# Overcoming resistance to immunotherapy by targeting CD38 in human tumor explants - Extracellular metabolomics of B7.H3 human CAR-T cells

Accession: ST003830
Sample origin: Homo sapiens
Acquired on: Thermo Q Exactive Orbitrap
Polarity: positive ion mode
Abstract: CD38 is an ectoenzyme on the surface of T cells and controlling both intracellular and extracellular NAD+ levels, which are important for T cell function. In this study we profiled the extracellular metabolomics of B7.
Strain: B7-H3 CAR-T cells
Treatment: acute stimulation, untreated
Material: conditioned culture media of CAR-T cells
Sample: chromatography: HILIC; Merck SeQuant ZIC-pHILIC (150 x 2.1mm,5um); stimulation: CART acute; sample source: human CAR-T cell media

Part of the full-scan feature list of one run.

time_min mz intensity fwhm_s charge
1.71 313.274 7.1e5 15 1
1.71 450.379 6.7e5 15 1
1.71 684.203 6.1e5 16 1
1.71 584.243 5.8e5 13 1
1.71 480.316 5.6e5 13 1
1.71 691.529 5.6e5 10 1
1.71 719.561 5.5e5 12 1
1.71 405.321 5.3e5 14 -
1.71 787.604 5.2e5 14 -
1.71 784.584 5.1e5 15 1
1.71 331.284 4.9e5 15 -
1.71 415.341 3.6e5 15 -
1.71 732.553 3.5e5 13 1
1.71 660.578 3.3e5 15 -
1.73 355.284 1.2e6 14 1
1.73 770.501 1.2e6 12 1
1.73 360.181 8.8e5 15 -
1.73 390.321 7.8e5 15 1
1.73 369.352 6.3e5 17 1
1.73 373.295 5.4e5 15 -
1.73 798.533 5.3e5 14 1
1.73 610.184 5.2e5 14 1
1.73 357.147 4.6e5 14 -
1.73 395.277 4.0e5 18 -
1.73 670.383 3.9e5 9 1
1.73 536.167 3.8e5 15 -
1.74 135.080 1.9e6 16 -
1.74 343.154 1.2e6 15 1
1.74 120.089 7.6e5 15 -
1.78 345.264 1.3e6 15 1
1.78 327.232 1.2e6 13 1
1.78 397.201 7.8e5 17 1
1.78 380.280 5.7e5 13 -
1.78 149.053 3.4e5 6 -
1.80 437.194 3.6e6 15 1
1.80 281.138 3.5e6 15 1
1.80 524.372 2.0e6 16 -
1.80 387.193 2.0e6 14 1
1.80 458.234 1.8e6 14 1
1.80 484.191 1.7e6 12 1
1.80 362.290 1.7e6 14 1
1.80 327.008 1.7e6 12 -
1.80 441.208 1.3e6 15 1
1.80 367.246 1.0e6 15 1
1.80 378.264 9.9e5 13 -
1.80 487.281 9.7e5 10 -
1.80 383.219 7.7e5 16 1
1.80 303.232 7.1e5 13 1
1.80 243.183 6.8e5 15 2
1.80 345.242 6.8e5 14 -
1.80 457.239 6.6e5 15 -
1.80 535.217 6.1e5 14 -
1.80 271.227 5.9e5 13 -
1.80 519.186 5.6e5 15 -
1.80 354.264 5.4e5 10 -
1.80 743.279 4.9e5 15 1
1.80 331.002 4.4e5 12 -
1.80 352.161 4.1e5 12 -
1.80 431.161 3.8e5 13 -
1.80 133.065 3.5e5 13 -
1.80 404.220 3.5e5 13 -
1.80 404.301 3.4e5 13 -
1.80 253.216 3.4e5 12 -
1.80 249.185 3.4e5 12 -
1.82 118.065 3.5e6 14 -
1.82 536.213 2.8e6 14 1
1.82 105.033 2.0e6 14 1
1.82 460.270 1.7e6 14 1
1.82 329.005 1.4e6 13 -
1.82 453.168 9.6e5 15 -
1.82 319.227 9.4e5 12 1
1.82 343.227 9.2e5 14 1
1.82 473.265 9.0e5 14 -
1.82 359.221 8.3e5 12 -
1.82 301.216 8.3e5 12 -
1.82 596.364 8.2e5 8 1
1.82 295.118 8.0e5 16 -
1.82 325.216 7.3e5 13 -
1.82 321.242 7.0e5 14 1
1.82 361.237 6.3e5 12 -
1.82 107.086 6.2e5 14 -
1.82 147.040 5.5e5 7 -
1.82 136.087 5.1e5 13 -
1.82 384.296 4.5e5 10 -
1.82 359.165 4.1e5 10 -
1.82 440.213 4.0e5 12 -
1.82 385.235 3.9e5 12 -
1.82 394.260 3.8e5 12 -
1.82 329.269 3.6e5 12 -
1.82 341.232 3.6e5 8 -
1.82 353.079 3.5e5 10 -
1.82 330.264 3.5e5 12 -
1.82 299.222 3.4e5 10 -
1.82 363.253 3.3e5 9 -
1.82 285.206 3.3e5 10 -
1.82 502.281 3.2e5 14 -
1.82 293.210 3.1e5 10 -
1.84 106.014 3.3e6 10 -
1.84 162.076 2.5e6 10 -
1.84 316.212 1.6e6 14 -
1.84 337.237 7.0e5 10 -
1.84 267.195 5.9e5 10 -
1.84 279.232 5.1e5 9 -
1.84 518.276 5.1e5 13 -
1.84 171.138 4.7e5 12 -
1.84 240.121 4.1e5 8 -
1.84 280.137 3.9e5 10 -
1.84 309.204 3.4e5 6 -
1.86 351.180 7.3e5 9 -
1.86 276.196 6.4e5 12 -
1.86 361.122 6.3e5 7 -
1.86 235.165 5.2e5 9 -
1.86 86.096 4.7e5 9 -
1.86 341.211 4.5e5 13 -
1.86 357.205 4.4e5 12 -
1.86 508.377 3.2e5 9 -
1.86 277.216 3.2e5 12 -
1.88 239.128 1.1e6 11 -
1.88 297.242 7.3e5 13 -
1.88 296.131 7.2e5 7 1
1.88 104.107 7.0e5 15 -
1.88 269.211 6.9e5 8 -
1.88 335.221 6.7e5 13 -
1.88 525.375 5.3e5 14 -
1.88 290.171 5.1e5 8 -
1.88 375.216 4.8e5 8 -
1.88 191.164 4.7e5 6 -
1.88 238.180 4.4e5 8 -
1.88 401.262 4.4e5 7 -
1.88 101.060 4.1e5 7 -
1.88 235.154 3.9e5 6 -
1.88 281.174 3.8e5 8 -
1.88 263.164 3.8e5 6 -
1.88 251.201 3.7e5 7 -
1.88 326.254 3.5e5 6 -
1.90 496.340 2.8e6 16 1
1.90 353.230 1.6e6 7 -
1.90 295.227 1.4e6 10 1
1.90 192.138 1.3e6 8 -
1.90 309.227 1.1e6 10 -
1.90 396.274 6.1e5 9 -
1.90 490.322 5.2e5 8 -
1.90 269.138 4.8e5 6 -
1.90 377.231 4.8e5 10 -
1.92 331.248 1.7e6 10 -
1.92 313.237 1.3e6 8 -
1.92 349.122 1.1e6 8 -
1.92 606.344 9.6e5 13 -
1.92 211.097 8.5e5 5 -
1.92 390.071 8.4e5 8 -
1.92 180.066 5.9e5 5 -
1.92 217.107 5.7e5 5 -
1.92 740.465 5.1e5 9 -
1.92 163.133 5.1e5 6 -
1.92 319.074 3.2e5 5 -
1.94 696.438 1.2e6 13 -
1.96 176.061 2.9e6 10 -
1.96 608.386 2.8e6 13 1
1.96 251.185 2.6e6 9 -
1.96 652.412 1.7e6 13 -
1.96 500.305 1.4e6 13 -
1.97 76.798 3.0e6 9 -
1.97 517.331 2.6e6 8 1
1.97 210.149 1.8e6 11 -
1.97 522.356 1.4e6 17 -
1.97 713.168 8.2e5 10 -
1.97 402.270 8.1e5 7 -
1.97 75.026 7.5e5 8 -
1.97 130.065 6.0e5 10 -
1.97 84.026 6.0e5 8 -
1.97 115.035 5.5e5 11 -
1.97 211.180 5.5e5 9 -
1.99 91.053 2.9e6 8 -
1.99 505.212 2.0e6 8 -
1.99 217.064 1.7e6 11 -
1.99 313.098 1.7e6 10 -
1.99 464.283 1.6e6 10 -
1.99 707.160 1.6e6 10 -
1.99 87.026 1.5e6 8 -
1.99 115.037 1.1e6 9 -
1.99 76.908 6.9e5 11 -
1.99 261.106 5.9e5 15 -
1.99 91.736 4.6e5 13 -
2.01 177.068 3.5e6 9 -
2.01 198.053 2.6e6 9 -
2.01 83.775 2.3e6 10 -
2.01 510.170 1.9e6 8 -
2.01 393.159 1.8e6 10 -
2.01 76.797 1.5e6 9 -
2.01 565.363 1.2e6 11 -
2.01 182.025 1.2e6 9 -
2.01 482.293 1.0e6 11 -
2.01 76.909 9.0e5 10 -
2.01 291.115 7.8e5 11 -
2.01 221.165 5.9e5 15 -
2.03 159.988 2.9e6 9 -
2.03 161.040 2.8e6 10 -
2.03 335.073 2.6e6 13 -
2.03 176.081 2.3e6 7 -
2.03 120.081 2.0e6 10 -
